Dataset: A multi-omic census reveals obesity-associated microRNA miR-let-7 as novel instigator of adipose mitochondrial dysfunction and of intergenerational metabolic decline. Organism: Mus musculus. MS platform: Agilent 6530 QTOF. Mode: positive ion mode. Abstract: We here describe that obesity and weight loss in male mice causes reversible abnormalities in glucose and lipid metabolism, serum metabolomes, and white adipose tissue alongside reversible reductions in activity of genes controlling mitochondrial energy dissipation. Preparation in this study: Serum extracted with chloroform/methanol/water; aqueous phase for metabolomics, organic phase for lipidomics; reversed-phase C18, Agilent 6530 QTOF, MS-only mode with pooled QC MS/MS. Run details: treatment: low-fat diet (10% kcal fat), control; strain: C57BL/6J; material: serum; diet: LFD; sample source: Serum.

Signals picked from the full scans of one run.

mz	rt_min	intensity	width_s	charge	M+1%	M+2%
770.841	9.05	8.4e2	4	-	-	-
64.079	9.05	8.2e2	5	-	-	-
407.203	9.05	6.9e2	8	-	-	-
275.162	9.06	4.3e3	9	-	-	-
228.268	9.06	4.1e3	40	-	-	-
327.377	9.06	3.3e3	9	-	-	-
923.011	9.07	1.1e3	11	-	-	-
899.438	9.07	9.3e2	9	-	-	-
456.311	9.07	7.2e2	10	-	-	-
304.301	9.07	7.0e2	3	-	-	-
275.165	9.07	3.9e3	4	-	-	-
405.301	9.07	1.3e3	3	-	-	-
178.122	9.07	8.4e2	20	-	-	-
664.456	9.07	7.2e2	7	-	-	-
983.709	9.07	7.1e2	2	-	-	-
894.484	9.07	7.0e2	8	1	66	-
859.595	9.08	2.7e3	7	-	-	-
434.337	9.08	3.8e3	2	-	-	-
443.305	9.08	1.6e3	26	-	-	-
147.077	9.09	1.0e3	6	-	-	-
860.596	9.09	1.7e3	6	-	-	-
273.164	9.09	9.7e2	2	-	-	-
251.044	9.10	1.1e3	2	-	-	-
999.704	9.10	7.5e2	2	-	-	-
340.357	9.11	1.8e3	8	-	-	-
242.922	9.11	1.0e3	7	-	-	-
1014.671	9.11	7.6e2	6	-	-	-
256.297	9.12	3.8e3	8	-	-	-
997.684	9.12	1.3e3	12	1	64	-
685.432	9.12	9.1e2	22	-	-	-
352.334	9.12	7.8e2	5	-	-	-
342.367	9.12	1.5e3	2	1	35	-
663.451	9.12	1.4e3	17	-	-	-
417.294	9.12	1.4e3	5	-	-	-
182.187	9.12	1.0e3	4	-	-	-
899.431	9.12	9.6e2	3	-	-	-
770.853	9.13	8.2e2	4	-	-	-
331.208	9.13	7.7e2	4	-	-	-
304.296	9.13	7.6e2	2	-	-	-
434.331	9.13	3.7e3	4	-	-	-
426.308	9.14	8.5e2	4	-	-	-
145.077	9.14	2.0e3	9	-	-	-
405.301	9.14	1.3e3	2	-	-	-
251.048	9.14	1.1e3	3	-	-	-
501.164	9.14	9.6e2	5	-	-	-
293.174	9.15	3.3e3	19	-	-	-
362.927	9.15	1.5e3	6	-	-	-
485.187	9.15	1.1e3	3	-	-	-
766.527	9.15	8.4e2	4	1	49	-
899.449	9.15	8.2e2	2	-	-	-
271.156	9.15	7.0e2	7	-	-	-
275.166	9.15	3.9e3	6	1	20	-
293.177	9.15	3.0e3	5	-	-	-
327.198	9.15	1.1e3	6	-	-	-
158.963	9.16	1.6e3	21	-	-	-
257.303	9.16	9.1e2	14	-	-	-
957.672	9.16	7.6e2	13	-	-	-
274.272	9.16	6.8e2	8	-	-	-
443.309	9.17	1.5e3	3	-	-	-
121.139	9.17	1.2e3	9	-	-	-
229.274	9.17	9.0e2	3	-	-	-
273.169	9.17	7.8e2	2	-	-	-
997.697	9.17	1.1e3	5	-	-	-
459.279	9.17	8.0e2	3	-	-	-
256.299	9.18	4.0e3	20	-	-	-
999.693	9.18	7.6e2	4	-	-	-
468.415	9.18	7.6e2	3	-	-	-
342.371	9.18	1.6e3	15	-	-	-
122.094	9.18	1.4e3	11	-	-	-
114.067	9.18	1.1e3	1	-	-	-
145.114	9.18	1.0e3	3	-	-	-
184.986	9.18	8.5e2	10	-	-	-
294.178	9.18	8.3e2	4	-	-	-
391.281	9.19	1.2e3	3	-	-	-
271.150	9.19	8.5e2	8	-	-	-
443.303	9.19	1.5e3	18	-	-	-
405.297	9.19	1.3e3	13	-	-	-
860.606	9.20	2.0e3	8	-	-	-
275.162	9.20	3.4e3	13	-	-	-
227.125	9.20	1.8e3	28	-	-	-
447.340	9.20	1.7e3	3	-	-	-
458.273	9.20	1.5e3	4	-	-	-
147.981	9.21	1.1e3	3	-	-	-
147.079	9.21	9.4e2	6	-	-	-
430.914	9.21	1.8e3	18	-	-	-
340.359	9.21	1.8e3	16	-	-	-
422.323	9.21	1.1e3	5	-	-	-
158.966	9.21	1.1e3	5	-	-	-
182.190	9.21	1.1e3	15	-	-	-
64.081	9.22	9.9e2	12	-	-	-
124.087	9.22	7.0e2	7	-	-	-
143.032	9.23	2.4e3	15	-	-	-
406.200	9.23	1.6e3	3	-	-	-
158.152	9.23	1.0e3	9	-	-	-
485.190	9.23	1.4e3	18	-	-	-
480.233	9.23	1.3e3	10	-	-	-
906.824	9.23	7.2e2	15	-	-	-
200.239	9.23	7.1e2	10	-	-	-
104.106	9.24	1.3e3	5	-	-	-
150.027	9.24	8.9e2	4	-	-	-
135.003	9.24	8.5e2	9	-	-	-
999.684	9.24	8.3e2	4	-	-	-
455.306	9.24	2.3e3	16	-	-	-
298.345	9.24	7.7e2	10	-	-	-
304.297	9.24	7.4e2	4	-	-	-
145.984	9.25	2.5e3	14	-	-	-
327.382	9.26	3.5e3	15	-	-	-
455.313	9.26	2.2e3	4	1	36	-
242.926	9.26	1.3e3	9	-	-	-
147.985	9.26	1.1e3	3	-	-	-
766.530	9.26	1.1e3	8	1	40	-
943.992	9.26	1.6e3	10	-	-	-
498.902	9.26	1.4e3	13	-	-	-
1013.676	9.26	7.6e2	7	-	-	-
128.152	9.26	7.0e2	7	-	-	-
276.168	9.27	9.4e2	8	-	-	-
273.166	9.27	7.7e2	5	-	-	-
327.193	9.28	8.4e2	5	-	-	-
838.833	9.28	8.3e2	21	-	-	-
352.335	9.28	9.3e2	9	-	-	-
327.380	9.29	2.9e3	8	-	-	-
362.924	9.29	1.8e3	13	-	-	-
498.895	9.29	1.3e3	6	-	-	-
861.608	9.29	7.4e2	11	-	-	-
122.092	9.30	1.1e3	14	-	-	-
261.131	9.30	1.0e3	14	-	-	-
195.120	9.30	8.2e2	3	-	-	-
135.000	9.30	7.5e2	6	-	-	-
229.273	9.30	7.4e2	11	-	-	-
634.867	9.31	9.7e2	3	-	-	-
997.687	9.31	1.2e3	14	-	-	-
150.025	9.32	1.0e3	10	-	-	-
273.164	9.32	9.0e2	6	-	-	-
332.328	9.32	6.9e2	7	-	-	-
921.999	9.33	3.1e3	3	-	-	-
859.595	9.33	2.9e3	3	-	-	-
434.332	9.33	2.8e3	11	-	-	-
447.338	9.33	1.5e3	3	-	-	-
147.077	9.33	9.1e2	4	-	-	-
471.281	9.33	7.9e2	6	-	-	-
434.195	9.33	7.0e2	7	-	-	-
634.878	9.33	1.2e3	3	-	-	-
178.123	9.33	9.8e2	15	-	-	-
65.019	9.33	8.8e2	26	-	-	-
810.548	9.33	7.9e2	8	-	-	-
664.456	9.33	7.2e2	8	-	-	-
998.698	9.33	7.1e2	3	-	-	-
417.299	9.34	1.5e3	9	-	-	-
342.373	9.34	1.2e3	5	-	-	-
128.148	9.34	7.4e2	6	-	-	-
501.166	9.35	1.1e3	3	-	-	-
722.495	9.35	8.5e2	7	-	-	-
664.446	9.35	7.6e2	8	-	-	-
195.123	9.35	7.3e2	7	-	-	-
860.599	9.35	1.8e3	6	-	-	-
501.158	9.35	1.3e3	6	-	-	-
150.027	9.35	1.1e3	3	-	-	-
999.676	9.35	8.8e2	3	-	-	-
678.475	9.35	8.2e2	10	-	-	-
473.265	9.35	6.9e2	3	-	-	-
420.475	9.36	2.5e3	2	-	-	-
435.338	9.36	7.1e2	7	-	-	-
293.173	9.37	2.6e3	14	1	31	-
943.981	9.37	1.6e3	9	1	26	-
242.925	9.37	1.5e3	10	-	-	-
64.081	9.37	9.6e2	8	-	-	-
145.113	9.37	1.1e3	4	-	-	-
861.597	9.37	7.1e2	3	-	-	-
441.528	9.37	7.0e2	3	-	-	-
722.508	9.37	6.9e2	7	-	-	-
859.604	9.38	3.3e3	24	-	-	-
663.449	9.38	1.2e3	6	-	-	-
257.301	9.38	7.7e2	3	-	-	-
227.126	9.39	1.8e3	6	-	-	-
352.342	9.39	8.9e2	4	-	-	-
147.982	9.39	1.3e3	10	-	-	-
923.002	9.39	1.1e3	13	-	-	-
275.165	9.40	3.4e3	7	-	-	-
480.236	9.40	1.2e3	6	-	-	-
915.414	9.40	1.1e3	14	-	-	-
566.893	9.40	7.7e2	3	-	-	-
446.887	9.40	7.4e2	12	-	-	-
894.479	9.40	7.4e2	14	-	-	-
182.192	9.40	7.0e2	5	-	-	-
766.524	9.40	7.3e2	4	-	-	-
331.204	9.40	7.0e2	3	-	-	-
1011.670	9.40	6.9e2	7	-	-	-
405.295	9.41	1.0e3	7	-	-	-
957.685	9.42	7.9e2	5	-	-	-
217.104	9.42	1.5e3	12	-	-	-
1013.667	9.42	1.1e3	28	-	-	-
147.078	9.42	9.6e2	4	-	-	-
459.275	9.43	1.3e3	24	-	-	-
352.336	9.43	8.8e2	4	-	-	-
941.696	9.43	7.6e2	13	-	-	-
471.280	9.44	8.8e2	4	-	-	-
999.696	9.44	7.2e2	5	-	-	-
100.186	9.45	8.1e2	2	-	-	-
145.078	9.45	1.9e3	3	-	-	-
368.426	9.46	7.9e2	5	-	-	-
